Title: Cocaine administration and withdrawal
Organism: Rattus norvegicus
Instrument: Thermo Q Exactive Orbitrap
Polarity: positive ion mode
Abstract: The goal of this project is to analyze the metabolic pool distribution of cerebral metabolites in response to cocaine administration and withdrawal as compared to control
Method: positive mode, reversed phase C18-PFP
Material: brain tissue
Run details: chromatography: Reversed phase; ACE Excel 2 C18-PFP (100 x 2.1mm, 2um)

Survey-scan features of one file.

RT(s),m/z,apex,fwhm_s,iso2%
318,474.3,2.9e4,6,-
319,273.1,4.9e4,6,-
319,206.2,1.2e5,3,-
319,425.3,5.3e4,3,-
319,718.3,4.4e4,1,-
319,252.2,4.3e4,2,-
319,666.3,4.2e4,3,-
319,606.4,3.6e4,5,-
319,403.1,3.6e4,3,-
319,207.3,3.6e4,4,-
319,449.4,3.2e4,4,-
319,372.2,3.1e4,11,-
319,402.4,3.1e4,4,-
319,491.9,3.1e4,4,-
319,447.3,3.0e4,2,-
319,358.4,2.9e4,6,-
320,550.8,1.1e5,2,-
320,316.1,7.5e4,4,-
320,295.3,6.0e4,4,-
320,608.3,5.3e4,6,-
320,881.8,4.1e4,10,-
320,287.2,3.8e4,6,-
320,293.2,3.7e4,6,-
320,357.3,3.6e4,4,-
320,308.2,3.3e4,6,-
320,665.6,3.2e4,5,-
320,396.3,3.1e4,6,-
320,401.3,3.1e4,6,-
320,352.2,2.9e4,6,-
320,556.3,2.9e4,6,-
320,484.2,2.8e4,3,-
320,304.1,8.4e4,2,-
320,662.3,7.6e4,3,-
320,309.4,5.1e4,2,-
320,610.4,3.7e4,2,-
320,312.3,3.5e4,3,-
320,911.7,3.1e4,3,-
320,664.4,3.1e4,3,-
320,360.2,2.9e4,5,-
320,400.2,4.3e4,2,-
320,463.9,3.4e4,3,-
320,405.3,3.2e4,3,-
320,609.9,2.9e4,5,-
320,88.2,2.8e4,18,-
321,444.2,6.6e4,4,-
321,576.4,4.8e4,2,-
321,488.5,4.7e4,3,-
321,903.7,4.2e4,6,-
321,532.3,3.6e4,4,-
321,595.2,3.6e4,6,-
321,214.4,3.4e4,3,-
321,625.5,3.1e4,6,-
321,638.3,3.0e4,6,-
321,564.3,1.0e5,3,-
321,471.3,3.9e4,4,-
322,522.4,1.1e5,2,-
322,533.4,1.1e5,3,-
322,254.1,1.0e5,3,-
322,236.3,9.4e4,2,-
322,931.8,9.2e4,2,-
322,244.2,8.1e4,2,-
322,534.5,7.2e4,3,-
322,289.2,5.1e4,4,-
322,228.4,4.6e4,2,-
322,439.6,4.5e4,3,-
322,255.2,4.3e4,6,-
322,567.7,3.3e4,5,-
322,246.2,3.1e4,4,-
322,550.2,3.1e4,3,-
322,245.2,9.4e4,2,-
322,535.2,7.0e4,3,-
322,497.3,6.8e4,2,-
322,237.1,5.3e4,3,-
322,537.5,5.3e4,5,-
322,541.3,3.1e4,11,-
322,547.9,3.0e4,5,-
322,476.2,1.1e5,2,-
322,518.4,9.2e4,2,-
322,342.2,6.7e4,2,-
322,536.3,4.5e4,4,-
322,540.2,4.0e4,6,-
322,305.2,3.5e4,4,-
322,491.4,3.3e4,2,-
323,271.2,6.7e4,2,-
323,614.3,5.7e4,2,-
323,498.3,4.9e4,6,-
323,879.8,2.9e4,7,-
324,373.3,1.1e5,2,-
324,374.3,4.9e4,2,-
324,302.1,4.1e4,4,-
324,274.3,3.8e4,6,-
324,351.3,3.6e4,2,-
324,909.6,3.1e4,7,-
324,306.2,2.9e4,6,-
324,516.3,9.8e4,3,-
324,474.3,8.3e4,2,-
324,167.1,7.7e4,4,-
324,267.2,4.7e4,3,-
324,379.3,3.7e4,4,-
324,164.4,3.7e4,2,-
324,665.4,3.3e4,4,-
324,511.7,2.8e4,3,-
324,688.2,2.8e4,3,-
324,316.1,1.1e5,3,-
324,180.2,6.9e4,4,-
324,300.2,6.6e4,4,-
324,317.4,5.7e4,5,-
324,299.2,5.4e4,3,-
324,203.0,4.6e4,4,-
324,684.4,3.3e4,4,-
324,662.5,3.1e4,3,-
325,640.4,1.2e5,3,-
325,101.2,1.0e5,22,-
325,95.9,7.3e4,4,-
325,323.3,5.4e4,3,-
325,679.6,5.2e4,5,-
325,722.5,5.0e4,3,-
325,713.6,4.3e4,4,-
325,663.4,3.9e4,4,-
325,314.3,3.6e4,3,-
325,718.6,3.3e4,2,-
325,367.3,3.1e4,3,-
325,432.5,3.0e4,2,-
325,634.4,6.4e4,2,-
325,678.5,5.9e4,3,-
325,283.2,4.8e4,6,-
325,301.1,4.7e4,4,-
325,185.2,4.5e4,5,-
325,586.3,4.0e4,6,-
325,630.6,2.9e4,5,-
326,546.4,1.0e5,2,-
326,590.4,7.3e4,3,-
326,551.4,5.8e4,2,-
326,414.1,5.7e4,3,-
326,458.4,5.6e4,3,-
326,595.4,5.6e4,4,-
326,415.4,5.4e4,3,-
326,591.4,4.9e4,2,-
326,459.4,4.5e4,3,-
326,344.1,4.4e4,2,-
326,594.3,3.9e4,5,-
326,690.4,3.6e4,3,-
326,683.4,3.5e4,3,-
326,639.6,3.4e4,4,-
326,558.4,3.2e4,7,-
326,557.4,3.1e4,4,-
326,322.3,3.0e4,4,-
326,864.5,3.0e4,4,-
326,463.4,7.5e4,3,-
326,419.4,6.8e4,2,-
326,887.7,3.1e4,6,-
326,410.4,3.0e4,4,-
326,366.2,3.0e4,5,-
326,979.2,4.5e4,2,-
326,360.0,3.3e4,6,-
327,377.3,1.2e5,2,-
327,955.2,6.5e4,2,-
327,268.3,5.0e4,4,-
327,586.0,3.6e4,2,-
327,790.4,2.9e4,15,-
327,605.5,1.1e5,3,-
327,565.1,9.9e4,3,-
327,607.3,7.4e4,3,-
327,273.2,6.8e4,3,-
327,289.0,4.3e4,2,-
327,265.2,3.9e4,2,-
327,251.2,3.2e4,8,-
327,536.5,3.1e4,11,-
328,282.2,1.1e5,2,-
328,272.4,9.1e4,3,-
328,280.1,7.1e4,2,-
328,569.2,7.0e4,3,-
328,566.2,7.0e4,5,-
328,264.4,6.8e4,3,-
328,469.4,6.7e4,2,-
328,511.5,5.0e4,5,-
328,606.2,1.0e5,4,-
328,570.3,5.8e4,4,-
328,531.4,4.0e4,5,-
328,746.4,3.0e4,8,-
328,353.2,1.1e5,2,-
328,726.8,7.2e4,2,-
328,620.7,2.9e4,4,-
329,509.4,2.9e4,2,-
329,294.2,7.9e4,2,-
329,167.2,7.3e4,4,-
329,299.3,6.5e4,2,-
329,331.2,5.1e4,2,-
329,350.2,3.4e4,4,-
329,537.4,3.0e4,15,-
329,277.3,2.9e4,3,-
329,472.4,2.9e4,4,-
330,702.7,3.2e4,3,-
330,701.3,2.9e4,2,-
330,333.2,6.5e4,3,-
330,449.6,4.8e4,2,-
330,424.7,3.8e4,2,-
330,504.4,3.6e4,2,-
330,311.3,3.4e4,4,-
330,539.3,3.2e4,5,-
